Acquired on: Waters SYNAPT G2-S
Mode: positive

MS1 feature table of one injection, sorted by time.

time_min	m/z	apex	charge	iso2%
0.57	129.015	1.0e4	-	-
0.72	114.092	3.8e3	-	-
0.78	170.093	8.8e3	-	-
0.78	124.087	7.4e3	-	-
0.78	110.072	4.2e3	-	-
0.78	148.098	1.6e3	-	-
0.86	217.068	5.8e3	-	-
0.86	165.103	4.5e3	-	-
0.86	353.085	3.3e3	-	-
0.86	379.120	3.2e3	-	-
0.86	248.113	2.9e3	-	-
0.86	126.022	2.9e3	-	-
0.86	156.102	2.5e3	-	-
0.86	156.077	2.5e3	-	-
0.92	262.128	9.3e3	-	-
0.92	261.144	8.5e3	-	-
0.92	207.113	7.2e3	-	-
0.92	283.041	6.4e3	-	-
0.92	197.006	4.6e3	-	-
0.92	146.118	4.5e3	-	-
0.92	155.082	4.3e3	-	-
0.92	219.134	3.2e3	-	-
0.92	141.102	1.9e3	-	-
1.01	114.055	1.2e4	-	-
1.01	140.035	1.2e4	-	-
1.01	158.093	9.8e3	-	-
1.01	179.118	9.4e3	-	-
1.01	138.092	9.4e3	-	-
1.01	264.053	8.7e3	-	-
1.01	162.056	7.5e3	-	-
1.01	238.071	7.4e3	-	-
1.01	224.092	7.1e3	-	-
1.01	255.095	6.6e3	-	-
1.01	340.063	6.6e3	-	-
1.01	253.081	5.8e3	-	-
1.01	218.048	5.3e3	-	-
1.01	259.077	4.5e3	-	-
1.01	275.160	4.5e3	-	-
1.01	277.091	4.3e3	-	-
1.01	200.037	4.0e3	-	-
1.01	101.060	3.9e3	-	-
1.01	199.108	3.6e3	-	-
1.01	183.076	2.6e3	-	-
1.01	186.113	2.5e3	-	-
1.01	260.112	2.1e3	-	-
1.01	426.062	1.9e3	-	-
1.07	142.050	1.1e4	-	-
1.07	258.108	1.1e4	-	-
1.07	180.102	8.2e3	-	-
1.07	208.062	8.2e3	-	-
1.07	227.139	7.8e3	-	-
1.07	223.108	6.2e3	-	-
1.07	354.079	6.0e3	-	-
1.07	210.037	5.9e3	-	-
1.07	186.021	5.4e3	-	-
1.07	169.097	4.8e3	-	-
1.07	215.139	4.8e3	-	-
1.07	250.038	4.7e3	-	-
1.07	167.071	4.6e3	-	-
1.07	244.118	4.3e3	-	-
1.07	288.118	4.2e3	-	-
1.07	370.052	4.0e3	-	-
1.07	181.098	3.9e3	-	-
1.07	165.065	3.8e3	-	-
1.07	270.108	3.6e3	-	-
1.07	310.099	3.3e3	-	-
1.07	146.082	3.2e3	-	-
1.07	319.098	2.9e3	-	-
1.07	332.096	2.1e3	-	-
1.07	204.032	2.1e3	-	-
1.13	154.086	1.3e4	-	-
1.13	304.102	1.1e4	-	-
1.13	151.061	1.1e4	-	-
1.13	297.057	1.0e4	-	-
1.13	210.076	8.4e3	-	-
1.13	226.119	8.0e3	-	-
1.13	197.092	6.9e3	-	-
1.13	341.046	4.4e3	-	-
1.13	143.034	4.3e3	-	-
1.13	269.111	2.3e3	-	-
1.13	113.060	1.5e3	-	-
1.21	237.087	1.2e4	-	-
1.21	348.068	9.7e3	-	-
1.21	332.077	5.6e3	-	-
1.21	185.042	4.7e3	-	-
1.21	158.913	4.2e3	-	-
1.21	274.092	2.6e3	-	-
1.27	168.066	1.2e4	-	-
1.27	369.115	9.2e3	-	-
1.27	313.150	6.5e3	-	-
1.27	209.128	5.5e3	-	-
1.27	124.076	5.1e3	-	-
1.27	167.082	4.7e3	-	-
1.27	134.028	3.1e3	-	-
1.27	174.887	2.8e3	-	-
1.27	171.063	2.4e3	-	-
1.27	423.087	1.9e3	-	-
1.35	167.032	1.1e4	-	-
1.35	187.108	1.0e4	-	-
1.35	174.055	9.4e3	-	-
